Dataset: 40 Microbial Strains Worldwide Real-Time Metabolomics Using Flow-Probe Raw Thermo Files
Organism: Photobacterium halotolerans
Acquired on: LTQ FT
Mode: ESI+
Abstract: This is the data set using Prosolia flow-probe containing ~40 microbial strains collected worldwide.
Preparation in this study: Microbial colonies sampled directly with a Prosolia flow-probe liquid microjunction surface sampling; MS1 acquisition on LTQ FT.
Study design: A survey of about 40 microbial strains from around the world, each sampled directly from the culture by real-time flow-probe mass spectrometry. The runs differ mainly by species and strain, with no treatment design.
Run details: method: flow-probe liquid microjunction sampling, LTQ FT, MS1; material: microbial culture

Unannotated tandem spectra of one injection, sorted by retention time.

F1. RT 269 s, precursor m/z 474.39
m/z  rel. int.
163.93  22
203.04  125
272.06  139
290.03  87
356.86  24
358.85  23
361.00  326
398.37  52
402.95  999
403.48  45
413.23  22
413.90  23
415.92  49
416.86  61
417.96  33
431.14  201
432.23  28
437.25  90
438.08  36
438.91  37
446.14  341
447.13  21
455.26  262
456.30  243
457.35  62
459.16  40

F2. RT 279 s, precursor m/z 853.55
m/z  rel. int.
480.17  29
498.21  146
516.31  90
734.45  49
735.52  22
736.31  34
738.52  32
739.42  60
740.50  23
808.53  35
815.49  22
816.40  38
817.43  247
818.46  51
822.54  26
823.51  47
834.38  129
835.35  999
836.51  26

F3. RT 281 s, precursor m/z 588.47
m/z  rel. int.
316.08  48
385.09  35
403.09  40
456.12  79
474.08  999
474.59  113
475.13  231
559.17  62
560.23  32
569.17  49
570.47  26

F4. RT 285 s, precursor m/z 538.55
m/z  rel. int.
395.19  72
413.18  185
414.31  27
422.68  43
425.24  22
478.91  31
480.31  43
480.92  33
481.50  30
502.13  149
503.13  73
507.33  22
519.22  83
520.22  999
521.25  328

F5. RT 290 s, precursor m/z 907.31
m/z  rel. int.
675.43  71
693.40  101
730.36  92
731.46  67
746.57  101
792.49  421
793.50  196
794.52  83
825.32  676
826.36  409
827.32  742
847.56  113
848.59  89
849.50  71
861.46  127
862.52  100
863.56  80
869.24  950
870.31  568
871.35  661
877.40  999
878.42  643
879.45  178
887.38  382
888.00  176
888.63  166
889.43  176
890.56  81

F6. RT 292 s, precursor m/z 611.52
m/z  rel. int.
450.26  24
451.22  77
479.21  70
496.32  266
497.27  999
498.27  174
592.33  57
593.37  32

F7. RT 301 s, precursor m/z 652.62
m/z  rel. int.
333.25  66
351.18  656
352.17  147
359.34  35
369.21  220
370.24  48
377.26  349
378.28  87
379.29  81
395.25  135
396.28  44
534.72  30
536.75  44
538.32  65
592.89  60
594.55  46
595.47  187
605.18  40
607.29  96
608.33  89
615.22  305
616.23  120
617.23  109
621.48  43
623.56  34
633.33  999
634.35  444
635.36  217

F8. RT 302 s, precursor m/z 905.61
m/z  rel. int.
675.45  64
693.36  114
730.47  114
746.51  68
758.41  62
786.49  98
788.54  66
790.47  211
791.45  170
792.53  458
793.64  114
825.27  800
847.30  100
859.55  112
860.54  110
861.51  151
862.60  75
868.79  441
869.36  485
870.47  58
873.64  60
877.41  999
878.43  599
879.36  137
885.72  97
886.53  230
887.53  442
888.55  209

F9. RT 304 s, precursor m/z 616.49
m/z  rel. int.
500.86  23
502.46  27
543.14  80
544.29  36
555.30  24
556.34  56
557.14  999
558.16  411
559.29  63
570.45  30
572.27  26
577.17  20
579.18  36
579.95  33
580.89  58
597.28  87
598.30  165
599.28  57
601.23  38

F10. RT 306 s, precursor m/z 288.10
m/z  rel. int.
220.80  39
250.78  24
259.13  33
268.88  999
269.89  371
270.87  660
271.87  182

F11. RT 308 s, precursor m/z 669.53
m/z  rel. int.
413.23  28
552.47  49
608.63  25
609.38  703
610.40  999
611.39  146
612.35  38
622.51  22
631.31  253
632.29  377
633.36  87
634.40  23
650.36  62
651.40  54
652.21  25

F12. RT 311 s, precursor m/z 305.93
m/z  rel. int.
164.72  722
174.01  227
190.87  190
223.06  169
236.93  308
238.82  316
244.89  372
246.87  653
248.84  589
258.96  245
261.11  386
262.02  256
263.13  223
266.89  250
268.75  372
272.83  333
275.14  223
277.01  417
279.13  225
282.08  220
282.98  199
286.97  999
288.00  651
289.06  522
290.48  792
291.95  213
299.17  215
301.24  429

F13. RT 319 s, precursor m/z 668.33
m/z  rel. int.
609.33  999
610.35  291
611.40  28
631.29  377
632.29  121

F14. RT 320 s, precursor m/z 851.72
m/z  rel. int.
455.36  81
456.28  103
538.41  45
539.30  66
606.21  78
675.47  77
676.34  150
690.93  115
691.60  87
693.42  96
694.33  269
695.46  73
718.81  112
719.54  94
736.50  334
737.46  999
738.49  258
739.44  47
805.75  152
806.57  200
807.58  56
813.70  90
814.53  187
815.56  47
820.60  87
831.44  138
832.43  727
833.42  196

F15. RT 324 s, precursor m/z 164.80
m/z  rel. int.
68.77  27
81.87  23
104.91  20
107.84  29
108.89  35
118.81  27
119.73  963
120.71  999
121.87  48
122.89  34
131.77  100
132.66  269
134.82  61
135.84  97
136.88  66
137.86  25
138.94  42
145.90  84
146.80  229
147.93  45
148.72  20
149.89  108
150.89  117
154.85  26
156.85  34
161.25  20

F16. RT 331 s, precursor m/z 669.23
m/z  rel. int.
283.21  22
311.32  40
385.23  55
411.29  126
412.35  36
413.29  164
550.54  31
552.53  30
569.32  22
609.37  999
610.37  952
611.35  151
631.28  416
632.29  392
633.27  64
649.45  101
650.47  51
651.47  37

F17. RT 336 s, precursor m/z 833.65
m/z  rel. int.
441.33  56
455.38  54
524.26  80
589.21  71
661.37  114
674.42  143
675.59  73
679.32  190
702.36  122
716.41  91
718.32  75
719.53  57
720.45  999
721.46  368
734.38  86
774.44  110
788.43  108
789.46  176
790.54  74
796.03  113
796.72  54
797.43  215
798.52  62
803.41  118
804.55  53
814.49  254
815.49  694
816.59  192

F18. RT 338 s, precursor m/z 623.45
m/z  rel. int.
305.29  32
323.18  245
331.28  61
341.27  102
349.21  579
350.31  27
351.29  116
367.18  240
369.21  44
464.28  87
465.37  32
478.27  35
492.18  75
493.30  27
506.47  37
510.29  999
511.27  333
562.29  29
564.15  33
564.98  26
579.37  50
585.78  26
586.42  24
587.23  60
595.48  24
604.27  170
605.31  956
606.41  108

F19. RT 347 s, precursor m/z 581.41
m/z  rel. int.
422.18  76
423.28  21
450.17  79
462.80  23
464.72  34
467.28  37
468.22  999
469.24  271
522.40  34
536.30  22
538.28  25
544.19  65
545.10  45
562.11  143
563.17  157
564.18  80

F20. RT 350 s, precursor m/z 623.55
m/z  rel. int.
305.21  42
323.16  281
324.14  33
331.24  44
341.22  116
349.20  528
350.21  78
351.25  168
367.17  228
368.29  28
369.21  46
464.24  85
465.42  28
492.37  70
504.48  35
506.60  30
510.30  999
511.30  262
562.25  26
564.18  33
566.27  22
579.41  34
586.08  29
587.07  73
588.04  35
604.37  155
605.35  914
606.30  176

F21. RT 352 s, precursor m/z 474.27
m/z  rel. int.
163.83  24
202.91  108
271.98  103
290.05  82
356.81  21
358.88  24
360.95  265
362.18  22
398.28  55
402.98  999
403.57  23
414.85  37
416.52  60
417.46  26
429.14  25
431.17  134
437.21  54
438.14  23
445.23  24
446.16  285
455.21  176
456.27  147
457.31  39

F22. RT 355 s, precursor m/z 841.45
m/z  rel. int.
433.29  27
480.24  47
484.30  42
485.32  35
498.32  167
499.31  44
516.30  93
517.21  21
559.39  118
560.46  38
585.35  26
722.56  50
724.84  21
725.74  21
780.59  30
782.36  35
787.41  30
802.98  21
804.42  195
805.41  297
806.40  37
810.39  46
811.51  34
822.12  359
822.62  290
823.40  999
824.54  37
828.41  22

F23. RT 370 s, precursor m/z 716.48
m/z  rel. int.
434.26  27
575.41  999
576.55  24
600.53  31
657.35  72
658.49  44
671.20  65
672.26  61
673.10  22
677.21  46
678.08  27
679.09  106
680.22  56
681.34  67
696.63  47
697.39  110
698.47  83
699.68  31

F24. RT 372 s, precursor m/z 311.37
m/z  rel. int.
94.91  85
96.87  72
108.95  91
110.88  65
120.96  160
123.00  95
135.00  331
137.01  83
149.01  216
163.07  110
185.03  67
219.15  314
237.17  377
250.37  57
250.91  121
252.80  286
255.07  65
267.01  102
275.00  173
280.13  107
282.13  72
282.97  119
284.01  112
284.90  60
292.09  355
293.07  999
294.11  527
295.12  56

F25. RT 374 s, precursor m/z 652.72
m/z  rel. int.
333.27  60
349.29  22
351.18  559
352.29  137
353.30  28
359.27  33
369.21  205
370.32  42
377.23  415
378.23  139
379.27  51
395.27  133
396.31  35
397.35  24
538.35  30
593.15  27
594.61  42
595.39  99
607.27  27
608.25  25
614.21  25
615.19  243
616.28  105
617.20  57
632.78  48
633.41  999
634.39  357
635.35  145

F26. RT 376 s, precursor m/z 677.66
m/z  rel. int.
359.29  128
377.19  999
378.25  187
395.22  327
396.24  92
535.38  158
536.50  71
558.28  47
560.33  537
561.37  110
562.47  96
618.70  66
620.37  110
631.39  71
632.41  81
633.41  51
634.33  43
638.25  91
639.15  121
640.21  181
641.17  201
641.98  46
642.51  53
647.55  51
655.68  52
658.35  312
659.39  927
660.50  250

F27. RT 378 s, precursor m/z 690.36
m/z  rel. int.
435.14  59
536.30  27
547.41  26
548.40  165
549.41  999
572.85  48
574.52  60
575.21  24
630.70  25
631.44  43
632.63  82
643.55  30
645.36  65
647.32  23
651.04  30
652.67  133
653.46  85
654.18  122
655.10  98
657.60  27
659.41  20
661.66  22
666.98  28
670.17  38
671.26  200
672.32  220
673.41  130

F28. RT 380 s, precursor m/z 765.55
m/z  rel. int.
495.27  41
509.37  79
511.34  32
588.39  57
589.43  999
590.40  211
592.68  50
623.33  66
624.46  30
648.48  30
649.68  32
651.54  34
704.51  44
706.41  135
707.34  38
708.42  60
719.47  32
721.33  164
722.34  70
723.46  133
726.30  63
728.34  214
729.32  151
730.31  35
737.55  42
746.36  188
747.36  267
748.48  71

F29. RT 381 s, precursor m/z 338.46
m/z  rel. int.
134.95  35
149.00  61
222.86  220
225.02  54
227.06  48
247.11  56
251.07  37
265.17  96
267.13  58
279.02  58
280.83  149
282.15  39
293.10  68
294.08  99
295.06  106
302.21  64
303.15  207
307.10  38
308.76  35
310.97  40
312.84  40
319.14  291
320.13  491
321.19  706
322.16  51
322.94  999
323.80  36
329.10  75

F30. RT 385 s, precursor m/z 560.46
m/z  rel. int.
273.15  86
287.11  32
400.24  57
403.07  23
429.16  25
442.66  21
444.78  27
446.16  188
447.22  50
474.17  66
500.12  21
500.95  56
502.40  23
503.05  35
514.39  46
515.16  41
516.23  81
522.99  65
523.75  29
524.46  40
525.13  36
531.32  42
541.22  192
542.26  999
543.31  301
544.27  86

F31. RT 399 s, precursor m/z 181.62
m/z  rel. int.
84.78  24
94.89  23
120.96  45
122.87  25
124.94  26
134.88  47
135.99  24
136.89  37
148.83  416
152.95  103
153.91  50
162.86  999
163.84  136
164.95  50
165.86  99
167.00  60

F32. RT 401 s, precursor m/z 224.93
m/z  rel. int.
164.74  51
192.90  41
194.85  21
196.92  47
206.00  21
206.89  117
207.95  79
208.89  999
209.92  92
210.84  868
211.84  25
212.81  55

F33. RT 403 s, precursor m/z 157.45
m/z  rel. int.
62.64  67
85.93  40
104.83  66
110.89  30
112.82  30
114.80  298
124.74  23
128.78  999
129.73  109
132.90  57
138.79  344
139.86  56
140.94  26
141.85  194
142.88  108

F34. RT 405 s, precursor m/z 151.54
m/z  rel. int.
80.74  183
92.92  68
94.84  496
95.93  47
104.87  50
106.83  149
107.90  22
108.80  458
109.88  62
118.91  49
119.87  136
120.82  220
122.87  301
123.85  120
132.85  999
133.79  135
134.89  232
136.95  36
151.86  38

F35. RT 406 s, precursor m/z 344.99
m/z  rel. int.
251.01  66
273.08  26
276.91  25
285.91  25
286.87  42
287.99  33
298.09  34
299.04  80
300.00  45
301.08  147
302.06  95
307.99  34
308.92  73
316.11  331
317.12  104
324.49  22
325.45  33
326.02  259
326.91  999
327.93  310
328.91  100
329.99  21
344.74  60

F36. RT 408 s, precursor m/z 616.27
m/z  rel. int.
498.79  22
500.65  33
543.17  66
544.24  41
555.14  29
556.19  40
557.12  999
558.17  393
570.62  28
571.23  29
573.33  25
578.97  45
579.91  63
580.96  69
597.01  140
598.07  203
599.17  98
601.25  22

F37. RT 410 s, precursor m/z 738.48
m/z  rel. int.
563.46  67
597.51  137
621.03  108
622.52  121
624.39  97
664.28  68
667.46  129
668.56  69
678.55  232
679.50  166
680.38  247
691.45  68
693.21  504
694.36  176
695.39  999
696.49  105
699.40  162
700.35  209
701.36  244
702.32  547
705.28  119
706.45  68
709.42  70
710.07  108
715.70  117
719.46  796
720.53  565
721.40  359

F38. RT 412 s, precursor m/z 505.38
m/z  rel. int.
194.92  97
281.00  196
282.03  190
283.05  67
298.73  306
299.70  246
300.71  151
388.18  54
388.78  109
416.02  86
417.03  86
431.16  84
446.65  137
448.28  72
449.16  58
459.19  53
460.07  93
460.72  83
461.84  53
467.00  116
467.93  97
468.66  151
473.18  66
476.43  63
486.27  999
487.24  587
488.33  302
495.80  60

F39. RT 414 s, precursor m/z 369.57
m/z  rel. int.
148.91  186
243.05  50
252.89  104
254.85  112
257.12  53
280.91  571
282.12  97
297.21  56
297.93  55
298.72  999
299.79  197
300.97  54
308.85  84
310.75  399
312.16  54
312.83  83
323.07  52
324.95  145
326.98  145
332.55  58
333.11  94
334.23  165
341.16  57
342.90  53
350.33  361
351.15  951
352.16  379
353.16  60

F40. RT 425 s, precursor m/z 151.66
m/z  rel. int.
66.86  21
80.87  200
82.83  33
92.86  60
94.79  546
95.90  40
104.87  51
106.86  124
108.85  607
109.92  59
118.85  77
119.90  156
120.80  196
122.85  431
123.82  104
132.80  999
133.81  183
134.77  271
135.90  27
136.95  45
151.93  39

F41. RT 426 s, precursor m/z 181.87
m/z  rel. int.
84.87  28
94.93  23
104.83  45
110.89  27
120.91  39
124.92  45
134.95  53
136.95  45
137.95  32
138.84  52
139.99  25
140.84  40
148.83  357
149.82  60
152.96  124
153.94  65
154.98  151
162.84  999
163.84  234
164.85  92
165.90  171
166.94  130
168.03  106

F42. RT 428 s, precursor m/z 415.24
m/z  rel. int.
289.01  22
298.97  28
302.13  22
326.87  460
328.00  120
339.22  38
344.71  999
345.72  245
352.96  20
356.80  32
370.86  58
378.88  52
387.05  22
396.16  103
397.11  149
398.22  58
399.06  58

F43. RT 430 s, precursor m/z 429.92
m/z  rel. int.
310.98  38
312.90  38
340.34  42
340.87  808
341.95  236
342.92  34
358.39  999
358.91  718
359.71  373
360.85  52
369.06  24
370.86  45
372.64  35
383.01  35
385.03  48
386.95  22
392.93  51
400.08  25
410.95  148
412.11  151
412.95  31
420.01  40
420.94  20

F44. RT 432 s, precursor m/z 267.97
m/z  rel. int.
198.80  28
208.89  20
240.97  22
248.96  102
250.02  64
250.87  405
251.86  113
252.82  999
253.81  79
254.80  563
256.86  24

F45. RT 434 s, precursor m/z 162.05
m/z  rel. int.
68.83  20
80.83  58
90.83  43
92.84  35
94.88  34
98.78  25
104.83  471
105.80  38
106.84  125
116.92  24
118.81  493
119.94  46
120.83  157
130.99  24
132.88  999
133.88  117
134.90  137
142.85  125
143.89  80
144.94  80
145.96  59
146.89  62
148.84  292

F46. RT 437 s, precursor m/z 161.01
m/z  rel. int.
80.91  44
90.87  32
98.81  38
104.78  387
116.91  25
117.96  33
118.86  549
119.90  37
128.81  39
130.94  45
131.85  83
132.88  999
133.88  96
141.94  38
142.80  240
143.85  46
144.94  246
145.90  94
146.96  21

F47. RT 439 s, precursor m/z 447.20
m/z  rel. int.
259.03  96
287.08  291
328.85  92
330.86  88
355.14  114
359.68  86
369.26  74
378.83  226
386.96  81
387.90  105
388.89  252
389.91  447
390.79  112
403.00  113
408.89  87
409.96  112
410.56  97
411.30  108
417.95  90
420.59  83
424.69  85
428.22  705
429.15  812
430.10  999
431.03  601
432.39  146
437.31  162
438.05  144

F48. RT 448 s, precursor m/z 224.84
m/z  rel. int.
164.81  33
192.90  40
196.89  36
205.94  24
206.87  120
207.90  70
208.85  999
209.87  74
210.83  932
211.83  27
212.79  61

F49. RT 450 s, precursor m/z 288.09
m/z  rel. int.
268.86  999
269.91  275
270.87  343
271.92  53

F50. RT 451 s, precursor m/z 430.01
m/z  rel. int.
196.70  204
198.82  101
256.75  140
310.65  401
311.25  348
312.67  666
314.65  398
340.88  766
342.03  138
343.01  124
358.14  375
358.72  999
359.70  211
360.68  419
362.71  187
368.69  207
370.75  578
371.90  132
372.80  392
382.91  145
384.91  202
390.80  134
392.87  261
394.88  122
410.78  396
411.35  185
412.24  438
413.09  221

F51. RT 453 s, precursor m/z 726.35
m/z  rel. int.
441.41  118
469.34  275
470.39  87
584.45  155
585.53  154
606.75  128
607.70  100
608.63  344
609.45  419
610.54  387
664.94  95
666.43  143
667.45  723
668.52  311
679.77  94
681.23  100
682.39  726
683.46  999
686.91  92
688.72  293
689.59  421
690.70  123
693.53  336
694.39  93
706.65  180
707.40  513
708.55  305
710.30  169
